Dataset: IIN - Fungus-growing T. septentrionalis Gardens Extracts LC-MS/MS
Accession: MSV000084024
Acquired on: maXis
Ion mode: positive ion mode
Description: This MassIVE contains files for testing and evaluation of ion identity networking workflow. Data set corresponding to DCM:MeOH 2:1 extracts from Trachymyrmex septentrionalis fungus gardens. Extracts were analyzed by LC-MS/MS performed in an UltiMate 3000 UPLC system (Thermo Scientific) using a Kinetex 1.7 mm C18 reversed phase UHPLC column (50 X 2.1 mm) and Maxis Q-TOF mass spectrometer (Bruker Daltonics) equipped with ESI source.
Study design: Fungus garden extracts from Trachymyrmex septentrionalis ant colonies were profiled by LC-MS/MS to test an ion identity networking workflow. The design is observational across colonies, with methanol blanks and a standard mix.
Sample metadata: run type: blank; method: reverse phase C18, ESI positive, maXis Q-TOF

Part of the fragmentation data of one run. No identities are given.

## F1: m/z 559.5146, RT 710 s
m/z | Intensity
134.0454 | 14
222.9829 | 11
233.0289 | 16
249.2114 | 12
252.9810 | 18
279.0825 | 21
281.2913 | 11
318.1840 | 15
330.8417 | 7
393.9905 | 11
423.1198 | 31
426.7907 | 15
488.0480 | 16
489.2282 | 10
515.3264 | 15
516.3097 | 13
518.9943 | 9
559.5161 | 100

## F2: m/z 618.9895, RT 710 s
m/z | Intensity
160.9654 | 40
222.9317 | 53
226.9625 | 56
272.1666 | 42
283.0163 | 50
329.0713 | 52
334.0326 | 43
393.9849 | 75
456.9981 | 42
480.9635 | 74
516.7698 | 65
540.0043 | 100
549.9918 | 51
553.3938 | 41
575.0106 | 42
582.3856 | 42
582.8569 | 56
616.5796 | 59

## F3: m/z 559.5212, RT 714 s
m/z | Intensity
158.9588 | 15
173.0218 | 18
173.0825 | 19
201.0996 | 13
217.0989 | 9
225.9349 | 18
233.0202 | 12
246.0130 | 19
272.1043 | 15
288.9474 | 10
354.9460 | 14
367.2015 | 15
400.9954 | 14
425.0060 | 11
457.2836 | 10
473.0982 | 16
525.2864 | 10
559.5146 | 100

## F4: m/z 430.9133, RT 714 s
m/z | Intensity
150.0995 | 12
158.9623 | 100
194.0287 | 7
209.0386 | 11
223.9751 | 10
226.9564 | 41
256.9433 | 15
320.0603 | 10
366.0717 | 12
368.1595 | 7
379.1874 | 13
389.0237 | 10
404.2839 | 5
429.2954 | 12

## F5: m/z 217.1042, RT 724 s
m/z | Intensity
133.1036 | 9
136.0899 | 6
162.1020 | 8
176.8961 | 2
201.1185 | 5
217.1073 | 100

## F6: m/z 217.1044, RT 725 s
m/z | Intensity
133.0720 | 3
153.9388 | 11
162.1038 | 16
173.1134 | 8
177.1135 | 6
217.1060 | 100

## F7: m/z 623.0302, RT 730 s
m/z | Intensity
188.0097 | 9
336.9340 | 9
351.9539 | 11
352.0273 | 11
354.9429 | 10
393.9704 | 25
413.9846 | 14
415.9693 | 28
455.9852 | 15
475.9639 | 11
475.9990 | 30
477.9877 | 31
478.9807 | 15
540.0109 | 65
541.0201 | 17
558.0204 | 38
621.4120 | 14
623.0307 | 100

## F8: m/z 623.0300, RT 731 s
m/z | Intensity
168.0014 | 18
249.9599 | 9
252.9343 | 12
254.9274 | 9
289.9428 | 13
331.9536 | 18
395.9717 | 9
415.9622 | 16
434.9533 | 10
455.9806 | 28
457.9777 | 10
475.9950 | 17
477.9879 | 23
494.0049 | 11
540.0014 | 80
541.0005 | 12
558.0130 | 20
623.0312 | 100

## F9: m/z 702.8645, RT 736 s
m/z | Intensity
133.9879 | 5
157.0264 | 4
158.9649 | 27
200.9436 | 5
226.9527 | 100
227.9554 | 9
238.8961 | 5
290.9052 | 4
295.9422 | 4
362.9254 | 24
363.9393 | 4
371.8122 | 4
430.9280 | 5
432.8600 | 6
603.8839 | 4
634.0719 | 4
662.2294 | 4
665.8859 | 6

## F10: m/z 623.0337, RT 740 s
m/z | Intensity
269.9362 | 12
289.9429 | 10
331.9600 | 11
349.9662 | 6
351.9636 | 7
352.9561 | 5
393.9667 | 18
411.9912 | 6
413.9803 | 11
415.9758 | 12
416.9410 | 5
455.9889 | 7
475.9925 | 20
477.9912 | 33
540.0065 | 89
541.0142 | 13
558.0129 | 33
623.0302 | 100

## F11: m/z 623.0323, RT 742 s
m/z | Intensity
206.9634 | 5
289.9419 | 6
292.9224 | 6
331.9504 | 6
351.9512 | 6
391.9628 | 6
393.9702 | 24
413.9673 | 6
414.9613 | 4
415.9650 | 14
455.9872 | 19
457.9887 | 5
475.9862 | 25
477.9846 | 39
540.0057 | 93
541.0008 | 9
558.0139 | 24
623.0317 | 100

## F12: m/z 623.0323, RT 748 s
m/z | Intensity
289.9436 | 11
291.9385 | 8
331.9540 | 11
333.9504 | 8
351.9615 | 16
353.9559 | 8
393.9727 | 32
395.9712 | 10
413.9760 | 25
415.9708 | 19
455.9898 | 22
457.9854 | 8
475.9927 | 30
477.9893 | 43
540.0071 | 100
541.0096 | 11
558.0160 | 38
623.0312 | 95
